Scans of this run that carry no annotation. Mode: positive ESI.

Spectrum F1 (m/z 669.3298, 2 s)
strong (>30%): 295.314 339.995 652.367
medium (5-30%): 277.257 651.520
weak (<5%): 181.092 195.114 207.207 235.259 275.915 293.105 350.385 424.968 484.366 569.341 647.123 647.927 650.059

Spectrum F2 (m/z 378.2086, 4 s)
strong (>30%): 97.018 99.057 111.073 113.066 123.129 124.897 131.167 139.057 155.170 248.159 290.141 311.156 315.090 336.898 342.115 343.165 360.417 361.161

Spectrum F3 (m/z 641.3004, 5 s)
strong (>30%): 267.241 339.965 624.207
medium (5-30%): 341.113 351.197 367.351 464.310 509.092 511.183 523.954 529.561 560.670 580.992 584.666 596.370 614.802 619.130 623.145

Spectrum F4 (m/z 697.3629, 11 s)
strong (>30%): 323.344 340.012 680.296
medium (5-30%): 395.072 512.436 638.816
weak (<5%): 179.149 411.170 412.146 456.469 541.458 555.604 561.087 599.670 646.881 658.333 674.234 678.610

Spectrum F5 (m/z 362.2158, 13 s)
strong (>30%): 299.172 317.083 343.985 345.084
medium (5-30%): 97.117 98.967 111.049 113.041 123.050 141.114 156.869 163.010 211.072 232.025 280.881 295.248 302.074 315.708

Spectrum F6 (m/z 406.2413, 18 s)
strong (>30%): 276.231 343.162 388.070 389.114
medium (5-30%): 97.059 99.030 113.075 122.937 129.091 131.122 138.894 165.161 187.146 218.816 325.178 346.136 361.250 378.334

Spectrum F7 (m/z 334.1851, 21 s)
strong (>30%): 101.022 113.066 166.999 169.051 243.072 271.221 274.212 289.169 316.130 317.150
medium (5-30%): 97.114 98.980 111.003 126.885 137.114 149.187 171.141 260.215

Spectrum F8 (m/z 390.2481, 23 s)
strong (>30%): 260.182 327.100 345.114
medium (5-30%): 121.113 122.991 169.163 187.116 244.181 285.093 287.119 295.173 299.069 306.207 309.106 316.202 330.286 372.265 373.176

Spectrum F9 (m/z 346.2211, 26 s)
strong (>30%): 283.133 301.108 328.187 329.160
medium (5-30%): 99.126 115.136 137.177 140.993 169.102 170.979 182.961 187.242 225.224 237.299 241.167 255.291 268.156 311.178

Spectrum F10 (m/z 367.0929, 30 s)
strong (>30%): 309.017 340.022
medium (5-30%): 349.214
weak (<5%): 115.131 136.910 179.129 237.111 265.143 293.220 305.256 306.266 307.126 321.310 323.151 325.260 331.285 340.837 350.362

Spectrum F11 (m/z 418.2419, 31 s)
strong (>30%): 356.338 401.034 402.172
medium (5-30%): 127.089 137.074 149.167 175.063 275.106 287.258 293.045 297.156 329.098 359.364 360.105 373.239 374.388 375.060 383.192

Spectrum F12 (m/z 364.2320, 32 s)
strong (>30%): 115.055 301.056 346.129 347.153
medium (5-30%): 101.046 109.057 127.024 141.140 142.927 155.068 157.109 161.105 169.156 173.218 182.080 199.028 201.076 319.341

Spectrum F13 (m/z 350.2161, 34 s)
strong (>30%): 125.162 287.173 290.108 299.318 315.193 332.274
medium (5-30%): 111.131 141.158 157.019 164.173 213.175 216.095 220.220 233.046 263.264 269.098 293.153 333.351

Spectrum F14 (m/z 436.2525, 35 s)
strong (>30%): 306.164 391.342 418.343 419.280
medium (5-30%): 96.985 99.001 113.134 155.126 157.108 219.179 229.911 338.917 349.262 355.155 373.192 377.139 401.285 417.467

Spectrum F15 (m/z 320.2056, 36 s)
strong (>30%): 285.111 303.163
medium (5-30%): 83.116 99.037 109.126 113.027 115.150 118.919 131.155 137.094 157.070 175.176 245.174 253.200 257.173 274.169 275.179 301.919

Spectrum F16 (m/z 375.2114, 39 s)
strong (>30%): 357.214 358.315
medium (5-30%): 227.119 240.171 261.046 270.166 271.179 285.007 287.306 293.254 301.345 316.787 324.320 329.209 330.230 331.066 339.270 367.235

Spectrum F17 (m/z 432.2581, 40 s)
strong (>30%): 275.098 289.148 307.066 320.930 345.332 398.313 415.171 416.122 416.937
medium (5-30%): 127.072 303.243 313.299 351.106 370.935 373.219 374.121 375.184 389.085

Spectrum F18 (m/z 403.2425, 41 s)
strong (>30%): 197.121 358.189 384.940 386.339
medium (5-30%): 123.011 168.154 255.260 256.786 271.127 283.082 321.099 325.195 329.077 332.060 333.267 340.300 359.183 367.676

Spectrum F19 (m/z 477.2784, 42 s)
strong (>30%): 459.302 460.390
medium (5-30%): 123.162 318.919 329.267 331.237 333.182 347.175 355.206 377.309 379.193 403.229 414.137 417.151 419.298 432.450 433.122 441.455

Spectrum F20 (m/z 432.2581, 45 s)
strong (>30%): 387.331 415.201
medium (5-30%): 111.101 123.057 137.111 153.196 157.066 169.172 188.127 227.103 302.237 321.061 351.233 369.365 374.320 381.396 397.182 414.058

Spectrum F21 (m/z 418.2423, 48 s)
strong (>30%): 355.222 401.305
medium (5-30%): 99.135 121.145 123.129 157.201 227.135 299.229 315.013 337.218 341.233 345.213 358.200 361.032 373.148 374.787 383.196 400.249

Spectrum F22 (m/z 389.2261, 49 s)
strong (>30%): 344.265 371.187 372.176
medium (5-30%): 97.104 247.233 257.228 260.938 263.177 289.250 305.018 307.370 326.211 327.053 329.168 331.115 344.945 353.135 360.190

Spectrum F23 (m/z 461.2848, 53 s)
strong (>30%): 140.992 303.200 443.239 444.248
medium (5-30%): 99.036 155.170 289.239 307.309 321.256 358.323 373.240 398.442 401.009 416.388 426.320 433.881 445.090 452.965

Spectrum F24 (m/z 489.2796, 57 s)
strong (>30%): 433.316 444.707 471.158 472.228
medium (5-30%): 230.747 291.174 297.074 311.244 344.875 346.335 391.114 407.275 415.288 426.398 429.254 431.089 454.130 480.800

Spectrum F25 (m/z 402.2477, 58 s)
strong (>30%): 357.112 385.236
medium (5-30%): 99.107 111.086 123.141 169.186 183.116 195.182 203.158 297.177 325.213 338.665 339.361 341.099 361.079 366.295 367.399 394.315

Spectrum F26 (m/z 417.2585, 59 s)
strong (>30%): 357.056 399.177 400.307
medium (5-30%): 138.149 231.116 255.065 284.864 287.140 313.035 319.058 328.324 329.242 360.283 372.176 373.044 381.076 382.074 401.437

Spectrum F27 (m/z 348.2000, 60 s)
strong (>30%): 285.130 288.225 313.228 330.118 331.183
medium (5-30%): 97.040 114.965 122.980 155.156 159.091 176.155 208.091 260.072 260.934 267.214 271.116 303.325 334.908

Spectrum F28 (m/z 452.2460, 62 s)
strong (>30%): 434.160 435.214
medium (5-30%): 99.091 113.150 123.088 229.262 290.915 295.207 333.043 356.207 365.335 389.371 393.166 401.331 407.313 409.007 410.312 418.385

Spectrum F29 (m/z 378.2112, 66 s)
strong (>30%): 95.115 97.125 99.129 111.081 113.042 115.083 123.163 138.993 141.126 142.165 157.154 203.196 231.112 248.120 315.220 343.133 361.246
medium (5-30%): 243.207

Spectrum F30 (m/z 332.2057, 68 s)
strong (>30%): 315.112
medium (5-30%): 113.074 169.128 234.999 255.042 269.127 287.177 288.280 290.823 297.066 314.054
weak (<5%): 157.050 167.044 213.076 227.089 274.208 286.159 316.169

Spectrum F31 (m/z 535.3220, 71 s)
strong (>30%): 519.234
medium (5-30%): 281.106 329.213 335.296 343.185 403.422 405.363 447.956 451.178 461.127 473.224 475.133 477.201 479.410 500.299 503.186 517.125 518.022

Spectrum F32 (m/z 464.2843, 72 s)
strong (>30%): 447.210
medium (5-30%): 97.098 99.101 111.087 113.058 123.067 157.106 220.227 229.231 334.265 383.153 400.721 404.032 405.027 413.135 419.287 429.375 446.144

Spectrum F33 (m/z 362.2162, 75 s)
strong (>30%): 345.287
medium (5-30%): 97.120 113.124 123.107 157.193 161.042 162.983 232.067 271.220 299.255 317.228 327.243 343.965
weak (<5%): 111.070 245.827 267.183 269.299 300.140

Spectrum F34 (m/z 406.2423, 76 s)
strong (>30%): 276.173 343.107 388.231 389.252
medium (5-30%): 113.151 123.086 127.089 187.176 318.115 327.977 329.163 332.347 345.023 346.292 347.390 348.842 361.350 371.357

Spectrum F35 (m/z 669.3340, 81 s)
strong (>30%): 339.883 484.542 650.778 651.663 652.475
medium (5-30%): 153.033 181.130 277.318 294.307 370.381 425.335 427.257 467.306 515.693 539.264 565.579 618.397 648.950

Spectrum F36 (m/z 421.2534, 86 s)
strong (>30%): 403.213 404.202
medium (5-30%): 99.104 127.098 215.878 221.081 291.122 307.296 323.372 333.349 340.111 346.359 358.309 361.151 363.188 381.029 385.193 394.972

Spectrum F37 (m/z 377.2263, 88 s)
strong (>30%): 359.169 360.217
medium (5-30%): 123.081 147.135 153.168 156.921 207.181 212.114 247.242 275.250 304.273 314.331 317.115 321.166 332.116 333.252 341.191 342.284

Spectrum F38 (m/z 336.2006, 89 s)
strong (>30%): 85.062 99.024 101.076 123.043 127.130 177.095 206.261 210.072 219.164 223.180 225.129 260.316 275.265 276.236 285.121 290.179 308.122 319.230

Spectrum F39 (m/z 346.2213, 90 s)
strong (>30%): 329.259
medium (5-30%): 123.129 135.180 169.213 271.108 301.234 311.353 328.235
weak (<5%): 113.065 137.139 159.057 163.189 171.160 185.117 196.022 211.159 288.266 310.370

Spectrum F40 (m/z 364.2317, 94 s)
strong (>30%): 109.111 251.212 301.248 329.236 346.188 347.255
medium (5-30%): 123.155 143.170 155.159 157.051 165.182 168.964 211.107 217.157 269.133 276.310 277.266 323.320

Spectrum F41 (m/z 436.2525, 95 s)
strong (>30%): 355.159 372.848 378.309 391.333 418.322 419.170
medium (5-30%): 97.115 101.095 110.984 157.044 181.128 320.249 338.727 374.196 379.259 393.027 401.293 436.246

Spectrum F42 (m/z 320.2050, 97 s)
strong (>30%): 257.275 302.125 303.141
medium (5-30%): 97.128 123.132 157.106 159.179 165.142 169.041 187.108 227.210 229.212 243.077 260.180 275.107 277.080 278.804 285.191

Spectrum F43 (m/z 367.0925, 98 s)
strong (>30%): 308.998 349.224
medium (5-30%): 293.224 307.282 340.104 350.317
weak (<5%): 123.052 137.082 139.179 155.134 165.126 169.144 251.228 267.240 281.307 287.286 305.137 310.311

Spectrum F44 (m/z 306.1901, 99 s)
strong (>30%): 271.213 288.126 289.122
medium (5-30%): 97.119 99.070 169.180 185.056 220.968 225.246 232.258 243.160 247.098 250.175 255.253 261.138 264.228 264.999 278.301

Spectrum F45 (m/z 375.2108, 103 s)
strong (>30%): 357.178 358.171
medium (5-30%): 123.112 141.174 236.163 270.234 271.148 290.264 293.366 294.309 312.089 315.184 317.141 330.229 331.069 332.982 339.327 352.966

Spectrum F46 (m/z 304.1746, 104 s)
strong (>30%): 287.189
medium (5-30%): 101.068 109.148 123.160 181.197 185.206 219.049 229.207 241.163 259.221 261.054 263.057 269.239 285.921
weak (<5%): 99.074 111.121 231.148 253.179

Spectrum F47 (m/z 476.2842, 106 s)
strong (>30%): 347.335 417.207 419.280 432.111 458.772 459.473 460.216
medium (5-30%): 211.180 235.202 315.262 378.055 379.184 380.229 401.428 403.264 414.286 433.161 442.236

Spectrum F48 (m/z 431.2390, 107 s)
strong (>30%): 415.150
medium (5-30%): 98.974 113.090 123.069 302.107 320.870 327.318 369.135 387.141 388.141 397.343
weak (<5%): 111.050 115.132 169.028 240.941 316.166 328.664 389.136

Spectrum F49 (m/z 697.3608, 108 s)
strong (>30%): 323.376 339.990 680.110
medium (5-30%): 305.223 349.103 397.289 403.013 449.105 465.676 479.301 511.390 512.592 567.242 599.473 662.540 679.058 682.268 688.361

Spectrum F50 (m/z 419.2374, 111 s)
strong (>30%): 401.184 402.269
medium (5-30%): 127.153 154.140 179.106 205.943 261.227 265.255 275.287 289.068 293.224 321.167 345.038 356.183 359.134 361.137 374.431 384.344

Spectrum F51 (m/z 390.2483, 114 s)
strong (>30%): 260.291 327.302 373.242
medium (5-30%): 99.129 123.124 157.127 161.207 167.189 168.996 251.300 285.204 309.317 316.217 330.263 344.413 345.190 355.312 372.306

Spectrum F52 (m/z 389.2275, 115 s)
strong (>30%): 344.180 371.278 372.156
medium (5-30%): 179.180 187.229 203.259 237.206 244.142 261.180 304.112 317.359 325.287 326.351 328.915 345.072 353.126 354.211 368.868

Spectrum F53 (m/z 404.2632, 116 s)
strong (>30%): 341.224 359.197 387.182
medium (5-30%): 123.080 155.150 169.137 179.088 262.159 274.210 291.245 323.050 325.055 327.225 330.342 357.382 360.995 369.173 386.140

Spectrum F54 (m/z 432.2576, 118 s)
strong (>30%): 371.272 389.160 399.298 416.168 417.296
medium (5-30%): 111.135 113.081 123.078 137.126 139.108 157.148 169.103 185.199 227.211 304.213 353.346 383.406 391.044

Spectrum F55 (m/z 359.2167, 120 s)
strong (>30%): 341.314
medium (5-30%): 163.073 203.201 209.234 247.134 253.290 267.165 269.188 271.136 295.354 301.308 313.862 314.918 316.857 318.049 318.669 324.193 342.146

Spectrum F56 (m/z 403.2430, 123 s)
strong (>30%): 271.128 311.292 314.875 343.315 358.290 385.192 386.236
medium (5-30%): 126.129 191.199 296.996 326.235 333.296 345.091 357.389 359.067 360.292 367.363 368.441

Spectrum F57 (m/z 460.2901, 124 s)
strong (>30%): 289.285 303.150 443.158 444.233
medium (5-30%): 149.054 153.029 195.135 255.131 313.300 321.342 331.371 356.798 387.231 398.265 399.373 400.959 416.357 426.287

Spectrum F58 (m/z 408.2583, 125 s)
strong (>30%): 111.104 122.953 363.227 390.236 391.155
medium (5-30%): 97.109 101.135 109.134 113.063 126.986 137.076 141.167 278.209 334.262 337.070 345.195 349.108 364.439

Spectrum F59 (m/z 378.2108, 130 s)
strong (>30%): 361.327
medium (5-30%): 97.094 125.152 195.187 220.077 245.278 261.279 269.262 277.076 287.350 291.072 315.286 319.010 320.833 333.251 335.274 337.988 362.305

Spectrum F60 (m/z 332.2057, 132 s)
strong (>30%): 269.082 287.205 297.185 315.123
medium (5-30%): 127.047 157.124 185.065 202.204 227.217 229.156 256.963 273.178 314.242 315.928
weak (<5%): 167.107 179.081 254.018 279.116

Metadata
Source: Homo sapiens
Instrument: LTQ Orbitrap Velos
Study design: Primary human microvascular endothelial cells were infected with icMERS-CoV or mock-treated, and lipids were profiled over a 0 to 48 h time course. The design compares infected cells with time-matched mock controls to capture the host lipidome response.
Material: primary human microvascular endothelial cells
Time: 36 h
Treatment: mock infection
Extract: MPLEx chloroform phase (lipids)
Method: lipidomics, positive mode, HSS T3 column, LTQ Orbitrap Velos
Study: Primary human microvascular endothelial cells lipidome response to an icMERS (GNPS)
Accession: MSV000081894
